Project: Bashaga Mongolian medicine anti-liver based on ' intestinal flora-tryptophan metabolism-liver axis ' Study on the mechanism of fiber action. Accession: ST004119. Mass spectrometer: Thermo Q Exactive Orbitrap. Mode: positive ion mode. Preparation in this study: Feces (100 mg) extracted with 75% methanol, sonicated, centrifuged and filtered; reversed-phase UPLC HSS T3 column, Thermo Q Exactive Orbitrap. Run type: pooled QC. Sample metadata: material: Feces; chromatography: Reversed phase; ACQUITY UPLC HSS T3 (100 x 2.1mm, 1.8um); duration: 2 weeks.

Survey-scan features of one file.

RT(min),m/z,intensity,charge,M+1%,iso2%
11.92,402.345,5.0e5,-,-,-
11.92,484.276,4.9e5,-,-,-
11.92,556.407,4.6e5,-,-,-
11.92,243.120,4.4e5,-,-,-
11.92,189.164,4.0e5,-,-,-
11.92,135.117,3.9e5,-,-,-
11.92,407.332,3.8e5,-,-,-
11.92,112.051,3.6e5,-,-,-
11.92,440.228,3.6e5,-,-,-
11.92,864.624,3.0e5,-,-,-
11.92,856.609,2.9e5,-,-,-
11.92,388.222,2.8e5,-,-,-
11.92,301.289,2.7e5,-,-,-
11.92,200.267,2.3e5,-,-,-
11.92,173.086,2.2e5,-,-,-
11.92,612.182,2.0e5,-,-,-
11.92,146.154,1.7e5,-,-,-
11.96,200.228,2.0e6,-,-,-
11.96,419.352,1.6e6,1,19,-
11.96,271.115,1.1e6,-,-,-
11.96,431.352,9.4e5,-,-,-
11.96,423.323,8.9e5,-,-,-
11.96,201.236,8.8e5,-,-,-
11.96,149.133,4.0e5,-,-,-
11.96,229.272,3.8e5,-,-,-
11.96,630.406,3.4e5,-,-,-
11.96,301.162,3.4e5,-,-,-
11.96,498.270,3.3e5,-,-,-
11.96,387.199,3.2e5,-,-,-
11.96,287.273,3.0e5,-,-,-
11.96,519.278,2.9e5,-,-,-
11.96,587.383,2.8e5,-,-,-
11.96,133.033,2.7e5,-,-,-
11.96,805.484,2.7e5,1,36,-
11.96,200.161,2.6e5,-,-,-
11.96,210.998,2.6e5,-,-,-
11.96,721.326,2.6e5,-,-,-
11.96,174.128,2.5e5,-,-,-
11.96,130.167,2.3e5,-,-,-
11.96,397.383,2.3e5,-,-,-
11.96,657.470,2.3e5,-,-,-
11.96,833.479,2.2e5,-,-,-
11.96,260.932,2.0e5,-,-,-
11.96,279.159,1.9e5,-,-,-
11.96,359.203,1.9e5,-,-,-
11.96,751.372,1.9e5,-,-,-
11.96,456.281,1.5e5,-,-,-
11.99,647.486,9.3e5,1,39,-
11.99,423.362,6.8e5,-,-,-
11.99,369.326,4.2e5,-,-,-
11.99,417.337,3.5e5,-,-,-
11.99,611.185,2.8e5,-,-,-
11.99,186.222,2.6e5,-,-,-
11.99,115.965,2.4e5,-,-,-
11.99,200.215,2.2e5,-,-,-
11.99,319.263,2.0e5,-,-,-
11.99,650.535,1.9e5,-,-,-
12.03,538.389,6.6e5,-,-,-
12.03,537.380,4.6e5,-,-,-
12.03,199.181,4.3e5,-,-,-
12.03,603.365,3.8e5,-,-,-
12.03,182.022,3.0e5,-,-,-
12.03,123.117,2.0e5,-,-,-
12.03,719.446,1.9e5,-,-,-
12.06,360.326,1.1e6,-,-,-
12.06,679.505,1.9e5,-,-,-
12.06,359.168,1.6e5,-,-,-
12.06,765.533,1.5e5,-,-,-
12.10,645.413,8.8e5,-,-,-
12.13,447.287,1.7e6,-,-,-
12.13,397.347,6.5e5,-,-,-
12.13,605.423,4.8e5,-,-,-
12.13,693.330,2.2e5,-,-,-
12.13,640.458,2.0e5,-,-,-
12.13,825.553,1.9e5,-,-,-
12.13,532.855,1.9e5,-,-,-
12.13,152.995,1.7e5,-,-,-
12.17,110.522,1.5e6,-,-,-
12.17,425.305,1.4e6,-,-,-
12.17,666.566,1.7e5,-,-,-
12.17,203.022,1.6e5,-,-,-
12.21,132.035,9.9e5,-,-,-
12.21,579.460,5.2e5,-,-,-
12.21,185.008,3.2e5,-,-,-
12.21,142.991,3.0e5,-,-,-
12.24,201.976,2.3e6,-,-,-
12.24,628.195,1.5e6,-,-,-
12.24,203.971,1.0e6,-,-,-
12.24,130.155,8.7e5,-,-,-
12.24,243.003,8.7e5,-,-,-
12.24,192.945,8.4e5,-,-,-
12.24,362.900,8.0e5,-,-,-
12.24,188.979,3.0e5,-,-,-
12.24,100.957,2.9e5,-,-,-
12.24,494.812,2.5e5,-,-,-
12.24,461.288,2.3e5,-,-,-
12.24,200.217,1.7e5,-,-,-
12.24,589.428,1.7e5,-,-,-
12.28,429.373,2.0e6,1,34,-
12.28,200.229,1.8e6,-,-,-
12.28,425.378,1.6e6,1,41,-
12.28,413.342,9.8e5,1,30,-
12.28,600.415,5.7e5,-,-,-
12.28,941.617,3.7e5,-,-,-
12.28,447.878,3.7e5,-,-,-
12.28,461.236,3.2e5,-,-,-
12.28,431.189,3.0e5,-,-,-
12.28,145.981,2.9e5,-,-,-
12.28,304.300,2.7e5,-,-,-
12.28,443.299,2.5e5,-,-,-
12.28,385.293,2.3e5,-,-,-
12.28,167.986,2.3e5,-,-,-
12.28,777.576,1.9e5,-,-,-
12.28,111.985,1.8e5,-,-,-
12.28,572.364,1.6e5,-,-,-
12.28,563.341,1.5e5,-,-,-
12.31,366.264,2.0e6,-,-,-
12.31,439.319,1.5e6,-,-,-
12.31,583.415,1.3e6,-,-,-
12.31,388.246,9.6e5,1,33,-
12.31,403.358,8.5e5,-,-,-
12.31,425.340,8.0e5,-,-,-
12.31,462.463,7.5e5,-,-,-
12.31,599.409,7.1e5,-,-,-
12.31,434.252,6.2e5,-,-,-
12.31,547.273,5.2e5,-,-,-
12.31,646.418,4.7e5,-,-,-
12.31,775.437,4.1e5,-,-,-
12.31,340.358,4.1e5,-,-,-
12.31,618.478,3.6e5,-,-,-
12.31,721.325,3.4e5,-,-,-
12.31,417.210,3.3e5,-,-,-
12.31,309.243,3.3e5,-,-,-
12.31,577.483,3.1e5,-,-,-
12.31,392.385,3.1e5,-,-,-
12.31,393.298,2.6e5,-,-,-
12.31,200.206,2.5e5,-,-,-
12.31,355.246,2.5e5,-,-,-
12.31,385.256,2.5e5,-,-,-
12.31,501.376,2.3e5,-,-,-
12.31,216.233,2.2e5,-,-,-
12.31,624.519,2.2e5,-,-,-
12.31,123.117,1.9e5,-,-,-
12.31,848.629,1.8e5,-,-,-
12.31,498.328,1.8e5,-,-,-
12.31,476.255,1.7e5,-,-,-
12.31,291.232,1.7e5,-,-,-
12.31,130.142,1.4e5,-,-,-
12.35,263.237,2.2e6,-,-,-
12.35,423.362,2.0e6,1,44,-
12.35,417.337,8.2e5,-,-,-
12.35,399.326,4.2e5,-,-,-
12.35,646.474,2.9e5,-,-,-
12.35,108.518,2.6e5,-,-,-
12.38,112.520,1.2e6,-,-,-
12.38,114.017,5.5e5,-,-,-
12.38,457.350,2.3e5,-,-,-
12.38,294.251,2.0e5,-,-,-
12.42,165.091,2.0e6,-,-,-
12.42,629.476,2.0e6,1,48,-
12.42,401.342,1.5e6,-,-,-
12.42,589.483,1.5e6,1,39,-
12.42,312.326,1.2e6,-,-,-
12.42,628.551,1.0e6,-,-,-
12.42,485.360,6.1e5,-,-,-
12.42,200.256,3.6e5,-,-,-
12.42,244.998,2.9e5,-,-,-
12.42,663.283,2.5e5,-,-,-
12.42,146.154,2.4e5,-,-,-
12.42,341.230,2.2e5,-,-,-
12.42,200.267,2.2e5,-,-,-
12.42,113.519,2.1e5,-,-,-
12.42,211.011,1.9e5,-,-,-
12.46,112.051,2.0e6,-,-,-
12.46,140.082,1.1e6,-,-,-
12.46,553.390,1.1e6,-,-,-
12.46,130.155,8.0e5,-,-,-
12.46,101.072,7.2e5,-,-,-
12.46,138.066,7.2e5,-,-,-
12.46,625.481,6.7e5,-,-,-
12.46,411.326,6.6e5,-,-,-
12.46,443.352,4.9e5,1,34,-
12.46,605.314,3.9e5,-,-,-
12.46,113.071,2.5e5,-,-,-
12.46,360.857,2.1e5,-,-,-
12.49,385.347,2.2e6,1,30,-
12.49,585.426,1.6e6,-,-,-
12.49,583.415,1.6e6,-,-,-
12.49,377.320,1.1e6,-,-,-
12.49,356.353,9.9e5,-,-,-
12.49,423.326,9.6e5,1,44,-
12.49,537.536,8.1e5,-,-,-
12.49,165.991,5.0e5,-,-,-
12.49,142.984,4.9e5,-,-,-
12.49,286.907,3.1e5,-,-,-
12.49,140.985,3.0e5,-,-,-
12.49,208.021,2.7e5,-,-,-
12.49,620.525,2.5e5,-,-,-
12.49,598.452,1.7e5,-,-,-
12.53,110.519,1.4e5,-,-,-
12.56,133.530,5.0e5,-,-,-
12.56,685.494,4.4e5,-,-,-
12.56,461.363,2.9e5,-,-,-
12.56,570.546,2.1e5,-,-,-
12.60,120.026,1.9e6,-,-,-
12.60,321.279,9.1e5,-,-,-
12.60,133.033,4.1e5,-,-,-
12.60,111.092,2.1e5,-,-,-
12.63,284.911,8.6e5,-,-,-
12.63,352.358,4.2e5,-,-,-
12.63,538.539,3.2e5,-,-,-
12.63,541.377,3.1e5,-,-,-
12.63,383.331,3.0e5,-,-,-
12.63,325.938,2.5e5,-,-,-
12.63,473.309,1.9e5,-,-,-
12.67,371.316,1.5e6,-,-,-
12.67,569.432,1.3e6,-,-,-
12.67,402.349,1.3e6,-,-,-
12.67,277.922,8.0e5,-,-,-
12.67,439.319,7.0e5,-,-,-
12.67,101.035,6.0e5,-,-,-
12.67,101.072,4.4e5,-,-,-
12.67,417.337,3.1e5,-,-,-
12.67,445.835,3.0e5,-,-,-
12.67,392.385,2.1e5,-,-,-
12.67,339.345,2.0e5,-,-,-
12.67,448.388,1.6e5,-,-,-
12.67,633.454,1.5e5,-,-,-
12.70,437.339,2.3e6,1,30,-
12.70,397.347,1.9e6,1,31,-
12.70,430.377,5.9e5,-,-,-
12.74,135.081,1.5e5,-,-,-
12.78,584.263,1.6e6,-,-,-
12.78,647.428,6.0e5,-,-,-
12.78,542.515,5.0e5,-,-,-
12.78,397.383,2.7e5,-,-,-
12.78,564.497,2.5e5,-,-,-
12.78,257.226,2.2e5,-,-,-
12.78,607.435,2.2e5,-,-,-
12.78,461.339,2.0e5,-,-,-
12.78,383.367,2.0e5,-,-,-
12.81,367.336,1.3e6,1,23,-
12.81,407.367,5.7e5,-,-,-
12.81,411.362,5.6e5,-,-,-
12.81,110.522,4.8e5,-,-,-
12.88,583.415,2.0e6,-,-,-
12.88,612.417,1.9e6,-,-,-
12.88,613.423,1.3e6,-,-,-
12.88,600.415,8.1e5,-,-,-
12.88,566.412,7.5e5,-,-,-
12.88,435.324,6.8e5,-,-,-
12.88,793.609,5.5e5,-,-,-
12.88,629.419,4.2e5,-,-,-
12.88,429.283,2.8e5,-,-,-
